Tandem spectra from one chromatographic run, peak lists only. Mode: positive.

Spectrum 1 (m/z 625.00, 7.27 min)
# m/z (Th),norm. int.
221.1206,43
228.2693,100
236.1434,96
242.2849,74
254.1909,68
266.1905,54
268.2061,45
286.2531,86
298.2528,63
465.2802,58
479.2614,69
511.1580,69
569.2010,41
569.2572,57

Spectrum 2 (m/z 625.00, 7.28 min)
# m/z (Th),norm. int.
201.0468,32
219.1868,46
228.2688,44
236.1434,67
242.2849,46
254.1899,40
266.1911,48
268.2061,38
286.2533,69
298.2527,55
465.2810,100
479.2624,44
511.1575,67
569.2570,39

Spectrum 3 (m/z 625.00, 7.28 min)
# m/z (Th),norm. int.
219.1868,31
236.1430,28
254.1900,20
266.1910,32
268.2056,25
280.2051,20
284.2372,20
286.2529,50
298.2532,39
465.2811,100
466.2849,25
505.3337,24
511.1568,42
605.3137,20

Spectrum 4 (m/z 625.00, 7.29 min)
# m/z (Th),norm. int.
219.1867,23
266.1914,24
268.2063,21
284.2365,17
286.2531,46
298.2530,35
299.1653,17
391.2083,19
465.2821,100
466.2856,26
495.1263,27
505.3329,31
511.1570,37
569.2018,17

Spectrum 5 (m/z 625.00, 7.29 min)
# m/z (Th),norm. int.
266.1906,25
268.2062,21
280.2061,20
284.2377,22
286.2531,54
298.2529,40
299.1655,23
391.2091,43
465.2845,100
466.2848,23
495.1263,35
505.3335,47
511.1574,35
569.1989,20

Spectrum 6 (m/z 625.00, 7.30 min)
# m/z (Th),norm. int.
266.1909,23
268.2065,24
280.2056,23
284.2400,24
286.2534,66
298.2530,43
351.1566,29
391.2097,82
465.2950,100
495.1270,34
499.2964,24
505.3344,78
511.1577,31
569.1999,34

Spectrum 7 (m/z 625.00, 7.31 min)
# m/z (Th),norm. int.
268.2065,21
280.2064,21
284.2391,20
286.2530,57
298.2529,39
351.1577,32
391.2091,89
465.3060,100
466.3117,25
477.3690,21
495.1259,20
505.3342,87
511.1581,24
569.2002,37

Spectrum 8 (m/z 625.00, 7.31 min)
# m/z (Th),norm. int.
262.1765,27
280.2062,21
284.2378,20
286.2531,50
298.2529,38
341.1723,20
351.1571,28
391.2089,77
465.3088,100
466.3123,27
477.3677,30
505.3341,97
506.3376,21
569.1998,41

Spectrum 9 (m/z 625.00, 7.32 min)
# m/z (Th),norm. int.
262.1773,40
268.2060,19
279.0942,17
280.2060,19
286.2528,44
298.2526,33
351.1572,22
391.2086,46
465.3098,70
466.3138,21
477.3677,26
505.3338,100
506.3379,23
569.2000,40

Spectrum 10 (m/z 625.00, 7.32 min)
# m/z (Th),norm. int.
262.1778,47
265.1078,16
268.2060,20
280.2064,19
284.2384,16
286.2530,37
298.2534,35
391.2090,23
431.2607,16
449.2518,16
465.3096,38
505.3342,100
506.3384,24
569.1995,46

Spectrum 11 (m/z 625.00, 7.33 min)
# m/z (Th),norm. int.
201.0468,14
262.1773,36
265.1075,16
268.2062,20
280.2060,14
286.2529,32
298.2531,29
300.2689,16
449.2507,18
465.3095,17
505.3336,100
506.3373,23
569.1993,51
570.2021,14

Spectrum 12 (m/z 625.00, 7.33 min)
# m/z (Th),norm. int.
207.0659,14
262.1763,21
265.1071,14
268.2065,17
280.2061,13
286.2527,26
298.2534,26
300.2686,17
337.1407,15
505.3345,100
506.3381,23
560.2471,14
569.1992,55
570.2032,16

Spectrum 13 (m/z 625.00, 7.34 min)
# m/z (Th),norm. int.
207.0657,14
265.1078,15
268.2059,17
286.2529,24
298.2529,21
300.2688,19
337.1418,15
377.2294,13
505.3343,100
506.3380,26
511.1575,13
560.2495,13
569.1995,59
570.2026,15

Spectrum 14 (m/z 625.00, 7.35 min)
# m/z (Th),norm. int.
207.0657,14
265.1073,15
268.2060,14
286.2529,22
298.2527,20
300.2684,17
337.1415,12
435.2358,11
505.3345,100
506.3381,24
511.1572,21
523.2875,17
569.1993,50
570.2031,14

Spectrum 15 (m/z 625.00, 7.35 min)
# m/z (Th),norm. int.
149.0234,11
207.0658,15
265.1074,17
268.2063,12
286.2528,19
298.2529,17
300.2681,12
435.2354,12
505.3343,100
506.3380,24
511.1570,49
512.1613,12
523.2863,18
569.1995,42

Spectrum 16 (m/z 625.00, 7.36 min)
# m/z (Th),norm. int.
149.0237,15
207.0658,19
265.1074,23
286.2532,18
298.2527,15
355.0818,11
435.2358,11
505.3343,95
506.3380,22
509.3073,23
511.1573,100
512.1611,26
523.2877,14
569.1995,33

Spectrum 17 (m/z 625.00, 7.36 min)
# m/z (Th),norm. int.
149.0240,14
189.0553,10
207.0660,17
265.1073,20
286.2529,11
298.2534,10
355.0813,11
471.1656,10
505.3346,60
506.3379,15
509.3083,30
511.1574,100
512.1610,26
569.1993,18

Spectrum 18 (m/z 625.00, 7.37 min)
# m/z (Th),norm. int.
149.0234,12
189.0553,9
207.0656,15
265.1074,18
286.2530,9
355.0810,11
471.1652,10
505.3341,50
506.3374,12
509.3075,38
510.3108,10
511.1571,100
512.1609,25
569.1996,14

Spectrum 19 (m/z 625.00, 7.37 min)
# m/z (Th),norm. int.
149.0238,13
189.0555,9
207.0655,14
265.1077,18
286.2530,11
355.0811,11
471.1654,10
505.3343,55
506.3374,14
509.3079,43
510.3113,11
511.1568,100
512.1606,24
569.1993,13

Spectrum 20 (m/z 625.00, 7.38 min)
# m/z (Th),norm. int.
149.0234,14
207.0656,17
265.1075,20
286.2530,16
298.2524,12
355.0811,10
505.3340,77
506.3372,19
509.3073,50
510.3105,12
511.1570,100
512.1607,25
549.3591,10
569.1992,16

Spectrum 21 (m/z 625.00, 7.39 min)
# m/z (Th),norm. int.
149.0235,14
207.0655,16
265.1073,18
268.2073,13
280.2063,12
286.2530,20
298.2532,16
505.3342,100
506.3380,24
509.3065,39
511.1573,81
512.1611,20
549.3593,16
569.1997,21

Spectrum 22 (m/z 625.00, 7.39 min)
# m/z (Th),norm. int.
207.0655,16
211.1111,15
222.1281,19
265.1066,14
268.2062,14
286.2527,23
298.2533,20
505.3340,100
506.3363,24
509.3059,23
511.1570,62
512.1608,15
549.3594,16
569.1992,25

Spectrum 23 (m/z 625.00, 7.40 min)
# m/z (Th),norm. int.
149.0237,15
207.0652,18
222.1274,25
265.1072,18
268.2061,17
280.2062,15
286.2531,23
298.2529,21
505.3340,100
506.3380,24
511.1571,85
512.1609,21
549.3591,15
569.1991,27

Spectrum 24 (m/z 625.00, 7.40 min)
# m/z (Th),norm. int.
149.0233,13
207.0656,17
222.1279,20
265.1071,17
268.2064,12
286.2529,14
298.2534,14
355.0812,11
413.1779,14
505.3342,58
506.3374,14
511.1573,100
512.1609,26
569.1995,19

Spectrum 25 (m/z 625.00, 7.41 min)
# m/z (Th),norm. int.
149.0235,13
189.0556,9
207.0657,15
222.1279,14
265.1077,16
286.2531,10
298.2528,10
355.0812,11
413.1780,13
471.1653,9
505.3345,34
511.1571,100
512.1610,24
569.1989,11

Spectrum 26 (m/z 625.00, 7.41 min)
# m/z (Th),norm. int.
149.0235,13
189.0556,10
207.0659,14
222.1280,9
265.1078,15
286.2532,8
355.0811,11
413.1785,15
435.2352,20
471.1659,10
505.3343,24
511.1575,100
512.1611,25
569.1997,8

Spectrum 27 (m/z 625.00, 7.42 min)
# m/z (Th),norm. int.
149.0238,13
189.0548,8
207.0652,13
265.1078,14
286.2534,8
297.0392,8
355.0810,11
413.1779,24
435.2353,52
436.2391,12
471.1657,9
505.3344,18
511.1573,100
512.1608,24

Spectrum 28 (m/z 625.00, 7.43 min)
# m/z (Th),norm. int.
149.0236,11
207.0656,12
265.1080,12
286.2531,9
298.2532,8
355.0815,10
413.1785,44
435.2354,100
436.2392,23
457.2177,11
505.3349,16
511.1577,86
512.1613,21
567.3133,9

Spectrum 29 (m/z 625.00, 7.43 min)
# m/z (Th),norm. int.
149.0237,7
207.0655,8
265.1077,7
286.2531,7
413.1779,46
414.1822,9
435.2351,100
436.2386,22
457.2173,10
505.3339,9
511.1572,43
512.1604,11
549.3590,6
553.3330,7

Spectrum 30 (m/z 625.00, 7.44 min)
# m/z (Th),norm. int.
207.0658,7
286.2531,9
298.2535,7
413.1781,62
414.1815,12
429.1874,10
435.2353,100
436.2393,23
457.2172,12
479.2621,10
505.3343,7
511.1573,28
553.3344,30
554.3378,8

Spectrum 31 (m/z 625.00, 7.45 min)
# m/z (Th),norm. int.
207.0657,11
286.2530,12
298.2533,11
413.1782,77
414.1817,13
429.1882,12
435.2352,100
436.2391,22
457.2174,11
479.2625,22
511.1576,41
512.1606,10
553.3345,54
554.3378,15

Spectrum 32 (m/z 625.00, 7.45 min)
# m/z (Th),norm. int.
207.0656,22
286.2536,24
298.2532,24
413.1781,85
421.2552,21
429.1880,19
435.2355,100
436.2390,21
479.2620,42
493.2781,21
511.1577,90
512.1614,20
553.3338,94
554.3376,25

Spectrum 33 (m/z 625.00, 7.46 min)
# m/z (Th),norm. int.
149.0238,20
207.0654,23
252.1745,23
265.1078,20
286.2535,25
298.2530,24
413.1782,39
421.2554,36
435.2354,43
479.2619,31
493.2771,23
511.1572,100
512.1609,24
553.3339,64

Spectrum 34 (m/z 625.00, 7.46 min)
# m/z (Th),norm. int.
149.0238,17
207.0656,19
252.1751,20
265.1071,19
286.2531,23
298.2537,24
331.1886,25
421.2556,43
465.2805,22
479.2620,18
493.2774,21
511.1576,100
512.1612,24
553.3337,30

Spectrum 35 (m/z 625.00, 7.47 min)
# m/z (Th),norm. int.
207.0656,22
222.1270,19
252.1751,19
265.1079,22
268.2064,19
286.2528,26
298.2530,26
300.2689,20
331.1878,39
421.2550,47
465.2805,35
493.2760,19
511.1573,100
512.1604,24

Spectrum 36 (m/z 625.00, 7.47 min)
# m/z (Th),norm. int.
207.0652,25
222.1277,26
265.1073,27
268.2062,26
286.2528,34
298.2527,37
300.2679,30
331.1882,57
399.1985,34
421.2552,44
465.2798,50
511.1569,100
512.1607,24
547.2733,24

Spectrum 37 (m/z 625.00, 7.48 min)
# m/z (Th),norm. int.
265.1074,36
266.1901,35
268.2058,41
286.2525,55
298.2526,59
300.2686,54
321.1461,40
331.1876,66
399.1990,93
421.2550,41
465.2812,59
511.1571,100
537.3018,38
547.2722,50

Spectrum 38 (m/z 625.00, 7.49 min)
# m/z (Th),norm. int.
256.2059,28
268.2057,30
279.0931,27
286.2526,44
298.2525,43
300.2686,41
321.1461,43
327.1418,43
331.1880,31
399.1988,100
511.1575,37
537.3008,35
547.2744,36
611.3389,36

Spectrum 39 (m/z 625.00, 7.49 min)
# m/z (Th),norm. int.
211.0755,23
256.2060,23
268.2058,29
286.2529,43
298.2535,37
300.2682,36
321.1462,47
327.1415,41
351.1570,39
399.1989,100
503.3155,24
537.3025,31
547.2723,25
611.3392,41

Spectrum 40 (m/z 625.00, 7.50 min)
# m/z (Th),norm. int.
268.2056,35
286.2528,41
298.2526,37
300.2683,35
321.1461,55
327.1419,41
351.1568,63
353.1705,26
399.1987,100
503.3156,26
537.3018,24
593.3852,24
597.3577,29
611.3390,51

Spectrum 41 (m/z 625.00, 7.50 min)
# m/z (Th),norm. int.
191.1431,29
206.1658,49
268.2061,51
286.2528,45
298.2531,44
300.2684,41
321.1462,61
327.1422,37
351.1566,100
353.1715,64
399.1984,86
503.3175,39
597.3588,84
611.3381,42

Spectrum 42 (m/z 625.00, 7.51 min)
# m/z (Th),norm. int.
191.1431,27
206.1665,48
268.2061,43
286.2535,31
298.2536,31
300.2688,30
321.1461,39
351.1568,73
353.1725,75
399.1996,39
479.2625,29
503.3179,34
597.3602,100
598.3627,31

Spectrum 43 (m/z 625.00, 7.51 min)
# m/z (Th),norm. int.
189.0909,20
191.1431,21
206.1666,41
268.2056,33
286.2529,26
298.2538,28
300.2686,25
321.1458,23
351.1565,47
353.1720,77
479.2618,62
503.3183,29
597.3604,100
598.3631,31

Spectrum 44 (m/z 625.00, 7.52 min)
# m/z (Th),norm. int.
206.1665,20
268.2056,25
286.2530,17
298.2529,19
300.2682,20
351.1564,22
353.1725,49
429.1886,19
479.2614,100
480.2653,25
503.3179,22
523.2879,22
597.3599,60
598.3634,18

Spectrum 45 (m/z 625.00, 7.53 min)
# m/z (Th),norm. int.
211.1118,8
256.2058,8
268.2069,13
286.2535,11
298.2527,11
300.2687,15
353.1729,20
429.1893,15
479.2617,100
480.2653,25
503.3180,12
523.2875,18
537.3022,10
597.3592,24

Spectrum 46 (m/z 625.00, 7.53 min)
# m/z (Th),norm. int.
256.2061,7
268.2057,8
286.2534,9
298.2527,9
300.2683,12
353.1722,9
429.1891,11
479.2614,100
480.2655,26
501.2439,7
503.3178,8
523.2876,14
537.3019,7
597.3593,10

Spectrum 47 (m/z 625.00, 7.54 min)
# m/z (Th),norm. int.
268.2058,8
279.0948,7
286.2526,9
298.2529,10
300.2692,13
429.1889,9
479.2616,100
480.2657,24
481.2682,7
501.2433,7
503.3169,8
509.3073,10
523.2878,12
537.3029,7

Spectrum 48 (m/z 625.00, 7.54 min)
# m/z (Th),norm. int.
268.2064,10
279.0937,8
280.2062,9
282.2219,8
286.2538,13
298.2532,13
300.2686,18
399.2001,13
429.1901,8
479.2617,100
480.2650,23
503.3172,11
509.3058,26
523.2870,11

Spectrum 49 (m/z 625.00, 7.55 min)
# m/z (Th),norm. int.
268.2057,18
282.2218,17
286.2536,25
298.2539,27
300.2686,34
312.2690,17
399.1991,30
465.2809,27
479.2619,100
480.2652,23
503.3188,19
509.3065,74
510.3110,19
591.2994,19

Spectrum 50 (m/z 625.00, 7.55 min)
# m/z (Th),norm. int.
268.2061,24
279.0940,23
286.2533,28
288.2687,23
298.2530,32
300.2691,47
353.1727,24
399.1994,55
465.2810,78
479.2620,62
509.3068,100
510.3099,25
581.3275,25
591.2989,31

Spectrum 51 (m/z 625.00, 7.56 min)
# m/z (Th),norm. int.
268.2068,19
279.0942,18
280.2068,18
282.2221,18
286.2535,21
298.2524,25
300.2684,38
353.1727,46
399.1996,71
465.2817,100
466.2852,23
479.2632,24
509.3070,62
591.2974,24

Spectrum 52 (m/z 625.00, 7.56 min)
# m/z (Th),norm. int.
211.1121,17
236.1439,18
268.2060,16
286.2532,20
288.2690,15
298.2531,23
300.2685,33
353.1726,81
399.1989,100
400.2034,19
465.2816,98
466.2854,24
509.3053,34
591.2981,19

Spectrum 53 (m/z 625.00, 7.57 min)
# m/z (Th),norm. int.
211.1120,21
236.1435,22
268.2055,13
282.2220,12
286.2532,14
298.2530,16
300.2684,24
353.1724,95
354.1761,19
399.1989,100
400.2022,18
465.2818,65
466.2841,16
509.3076,12

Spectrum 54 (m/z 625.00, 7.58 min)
# m/z (Th),norm. int.
189.0908,13
211.1118,19
236.1440,24
268.2068,12
269.1920,12
286.2535,10
298.2532,13
300.2690,22
312.2694,10
353.1725,100
354.1752,19
399.1989,78
400.2028,14
465.2813,35

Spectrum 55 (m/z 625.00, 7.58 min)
# m/z (Th),norm. int.
189.0904,13
211.1120,21
236.1438,31
268.2062,10
269.1931,13
298.2534,12
300.2691,25
312.2682,11
339.1221,11
353.1723,100
354.1761,19
399.1988,58
400.2027,11
465.2807,19

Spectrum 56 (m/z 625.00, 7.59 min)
# m/z (Th),norm. int.
189.0906,15
211.1119,27
221.1208,11
236.1436,41
268.2067,14
269.1917,13
286.2529,12
298.2533,14
300.2680,31
312.2683,16
353.1723,100
354.1756,20
399.1986,42
567.3123,11

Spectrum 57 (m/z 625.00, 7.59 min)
# m/z (Th),norm. int.
211.1123,64
236.1439,61
268.2068,20
279.0945,15
286.2533,15
298.2525,20
300.2689,44
312.2687,24
353.1728,100
354.1759,18
399.1998,29
523.2870,24
567.3128,28
581.3279,16

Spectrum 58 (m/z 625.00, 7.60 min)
# m/z (Th),norm. int.
211.1119,100
212.1159,16
221.1212,16
236.1435,52
256.2061,15
268.2063,21
286.2528,16
298.2531,20
300.2687,39
312.2687,23
353.1730,60
523.2874,69
524.2914,18
567.3127,32

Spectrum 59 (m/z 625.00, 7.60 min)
# m/z (Th),norm. int.
201.0473,10
211.1122,81
212.1147,12
236.1444,24
256.2065,12
268.2065,14
286.2528,10
298.2533,12
300.2689,22
312.2686,13
353.1738,19
523.2880,100
524.2910,26
567.3141,19

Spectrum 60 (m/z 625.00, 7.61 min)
# m/z (Th),norm. int.
211.1122,43
212.1153,6
236.1436,8
256.2061,7
268.2063,9
298.2527,7
300.2688,11
312.2687,8
523.2875,100
524.2913,27
525.2918,6
539.2636,7
553.3325,12
567.3123,7

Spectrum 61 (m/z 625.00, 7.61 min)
# m/z (Th),norm. int.
211.1120,26
256.2059,5
268.2062,6
298.2536,5
300.2689,8
312.2686,6
523.2879,100
524.2914,26
525.2924,6
539.2632,6
545.2707,6
553.3340,15
554.3376,4

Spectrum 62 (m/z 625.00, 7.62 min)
# m/z (Th),norm. int.
211.1122,17
268.2061,6
298.2536,4
300.2678,8
312.2690,6
523.2877,100
524.2910,26
525.2914,7
539.2625,6
545.2708,5
553.3340,20
554.3376,6

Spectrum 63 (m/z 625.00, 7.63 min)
# m/z (Th),norm. int.
211.1119,13
268.2058,7
298.2527,6
300.2685,11
312.2688,6
351.2039,6
505.3348,7
523.2877,100
524.2911,26
525.2916,7
539.2635,6
545.2718,6
553.3339,25
554.3375,7

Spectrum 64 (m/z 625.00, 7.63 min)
# m/z (Th),norm. int.
211.1118,13
266.1908,15
268.2062,10
279.0940,9
298.2541,12
300.2690,21
312.2693,11
351.2039,11
397.1854,10
505.3326,12
509.3061,21
523.2876,100
524.2910,25
553.3332,31

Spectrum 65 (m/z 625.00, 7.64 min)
# m/z (Th),norm. int.
211.1117,22
266.1909,46
268.2059,20
298.2530,22
300.2692,42
312.2689,24
351.2038,21
397.1842,18
491.3850,22
509.3075,86
510.3097,21
523.2877,100
524.2914,26
553.3331,36

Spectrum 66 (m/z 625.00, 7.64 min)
# m/z (Th),norm. int.
201.0479,12
211.1121,20
266.1907,45
268.2055,14
279.0941,12
298.2523,14
300.2686,30
312.2690,18
491.3833,17
509.3074,100
510.3120,25
523.2872,28
553.3302,12
611.3110,14

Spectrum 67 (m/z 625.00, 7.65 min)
# m/z (Th),norm. int.
201.0464,10
211.1120,24
266.1907,45
268.2061,13
279.0945,13
280.2067,11
298.2527,12
300.2687,31
312.2691,15
397.1844,11
491.3846,11
509.3077,100
510.3115,26
523.2882,11

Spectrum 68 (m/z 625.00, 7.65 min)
# m/z (Th),norm. int.
211.1118,28
266.1907,50
268.2065,19
280.2067,14
298.2530,13
300.2690,37
312.2690,16
379.1922,14
397.1844,13
402.3365,18
453.1885,17
509.3080,100
510.3110,27
611.3363,37

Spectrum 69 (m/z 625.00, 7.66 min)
# m/z (Th),norm. int.
211.1121,38
266.1904,62
268.2060,31
279.0939,20
280.2069,20
300.2690,57
312.2693,23
379.1926,20
402.3366,43
453.1888,33
509.3073,100
510.3109,27
611.3387,82
612.3415,26

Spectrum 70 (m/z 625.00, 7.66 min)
# m/z (Th),norm. int.
211.1116,34
266.1905,52
268.2060,37
280.2052,22
298.2524,23
300.2690,59
312.2690,28
397.1843,22
402.3369,42
425.1789,25
453.1882,31
509.3062,61
611.3386,100
612.3429,31

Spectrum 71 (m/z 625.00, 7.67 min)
# m/z (Th),norm. int.
211.1120,32
266.1904,52
268.2058,52
300.2688,65
312.2686,32
397.1844,27
399.1985,51
402.3369,40
425.1783,39
509.3044,37
567.3133,70
597.3588,35
611.3389,100
612.3427,31

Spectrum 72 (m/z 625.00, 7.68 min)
# m/z (Th),norm. int.
211.1117,13
266.1909,22
268.2059,28
298.2532,15
300.2685,30
312.2692,15
314.2842,17
397.1837,16
399.1979,57
425.1776,20
567.3133,100
568.3165,30
597.3600,38
611.3392,34

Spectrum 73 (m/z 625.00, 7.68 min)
# m/z (Th),norm. int.
211.1114,8
266.1911,9
268.2058,12
300.2688,14
314.2841,8
399.1987,51
400.2023,9
425.1789,8
567.3138,100
568.3171,30
583.2876,8
597.3603,28
598.3636,9
611.3394,8

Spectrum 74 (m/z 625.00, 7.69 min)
# m/z (Th),norm. int.
84.9599,10
211.1129,7
266.1914,6
268.2071,9
300.2692,11
399.2000,68
400.2037,14
567.3157,100
568.3188,30
569.3202,6
583.2900,8
589.2990,7
597.3628,20
598.3657,6

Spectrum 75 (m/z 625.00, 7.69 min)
# m/z (Th),norm. int.
211.1118,6
268.2063,7
283.1161,6
300.2688,8
329.1362,12
399.1990,83
400.2029,15
549.3597,6
567.3140,100
568.3173,29
569.3182,6
583.2881,8
589.2966,8
597.3602,15

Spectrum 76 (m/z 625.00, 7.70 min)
# m/z (Th),norm. int.
268.2061,6
283.1157,6
300.2686,7
301.2165,6
329.1363,24
343.1364,5
358.2350,5
399.1988,100
400.2027,18
549.3602,7
567.3137,72
568.3172,21
583.2874,6
597.3597,9

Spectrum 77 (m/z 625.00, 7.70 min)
# m/z (Th),norm. int.
105.0340,8
129.0182,5
283.1163,6
300.2687,7
301.2167,5
329.1364,39
330.1399,7
343.1367,6
399.1991,100
400.2028,18
549.3601,6
553.3350,7
567.3141,43
568.3172,12

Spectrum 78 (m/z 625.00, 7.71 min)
# m/z (Th),norm. int.
105.0338,12
283.1154,5
300.2691,7
301.2165,6
329.1363,56
330.1398,10
343.1368,7
399.1992,100
400.2026,18
493.3408,5
549.3609,5
553.3348,17
567.3146,24
568.3177,7

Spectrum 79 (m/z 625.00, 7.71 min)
# m/z (Th),norm. int.
105.0337,16
141.0703,5
227.0635,6
300.2682,7
301.2166,5
329.1362,72
330.1396,13
343.1367,7
399.1991,100
400.2026,19
493.3411,7
553.3344,29
554.3378,8
567.3139,11

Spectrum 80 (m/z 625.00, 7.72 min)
# m/z (Th),norm. int.
105.0338,16
128.0620,5
141.0700,5
227.0638,6
300.2686,7
329.1363,70
330.1396,13
343.1361,8
398.2411,6
399.1988,100
400.2025,19
493.3417,7
553.3345,40
554.3372,11

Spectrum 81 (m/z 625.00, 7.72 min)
# m/z (Th),norm. int.
105.0338,12
141.0700,4
227.0641,5
300.2689,6
329.1363,51
330.1396,9
343.1364,7
398.2415,7
399.1993,100
400.2027,20
493.3417,4
553.3346,33
554.3381,9

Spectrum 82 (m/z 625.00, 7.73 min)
# m/z (Th),norm. int.
105.0338,7
300.2689,4
329.1363,28
330.1395,5
343.1367,7
398.2414,6
399.1994,100
400.2025,21
553.3344,19
554.3375,5

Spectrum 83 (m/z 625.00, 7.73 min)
# m/z (Th),norm. int.
105.0340,4
139.0031,4
329.1371,15
343.1369,7
399.1991,100
400.2025,17
553.3348,9

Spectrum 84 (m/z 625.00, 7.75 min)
# m/z (Th),norm. int.
185.0603,11
200.0834,20
215.1068,14
335.1619,25
336.1653,5
399.1984,100
400.2027,18
611.3401,10

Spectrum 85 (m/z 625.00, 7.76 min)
# m/z (Th),norm. int.
128.0621,11
185.0602,46
186.0635,6
199.0758,6
200.0835,82
201.0871,13
215.1070,53
216.1102,8
335.1621,92
336.1652,22
399.1993,100
400.2021,22
611.3399,24
612.3432,7

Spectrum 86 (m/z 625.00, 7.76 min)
# m/z (Th),norm. int.
128.0621,15
185.0599,62
186.0634,8
199.0754,8
200.0829,73
201.0884,9
215.1072,64
216.1102,12
335.1619,100
336.1662,18
399.1989,60
400.2028,12
611.3398,20
612.3429,6

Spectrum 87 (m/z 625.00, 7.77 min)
# m/z (Th),norm. int.
128.0619,12
129.0687,5
157.0649,5
185.0594,40
199.0753,7
200.0828,73
201.0870,10
215.1073,46
216.1102,9
335.1618,100
336.1651,20
399.1985,23
400.2025,4
611.3392,9

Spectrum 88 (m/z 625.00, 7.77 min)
# m/z (Th),norm. int.
128.0622,10
157.0650,4
185.0596,48
186.0644,6
199.0757,6
200.0829,81
201.0867,11
215.1075,36
216.1103,7
335.1617,100
336.1656,20
399.1986,11
597.3606,6
611.3401,4

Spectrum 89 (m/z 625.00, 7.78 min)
# m/z (Th),norm. int.
128.0619,8
185.0599,52
186.0636,5
199.0755,5
200.0830,83
201.0869,9
215.1074,33
216.1102,6
335.1616,100
336.1645,17
399.1987,8
597.3605,10

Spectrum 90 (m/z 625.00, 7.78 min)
# m/z (Th),norm. int.
128.0620,7
185.0598,30
186.0631,4
200.0830,81
201.0873,11
215.1070,31
216.1102,6
335.1617,100
336.1653,18
399.1986,7
597.3600,17
598.3640,5

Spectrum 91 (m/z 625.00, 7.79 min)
# m/z (Th),norm. int.
128.0621,6
185.0598,25
200.0833,78
201.0873,9
215.1068,32
216.1102,5
327.1417,4
335.1618,100
336.1642,19
399.1987,9
597.3599,24
598.3636,8

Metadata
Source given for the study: cover crops
Method: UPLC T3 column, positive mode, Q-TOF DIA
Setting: hydroponic
Material: root exudate
Title: CoverCrop RootExudates LCMS/MS DIA
MassIVE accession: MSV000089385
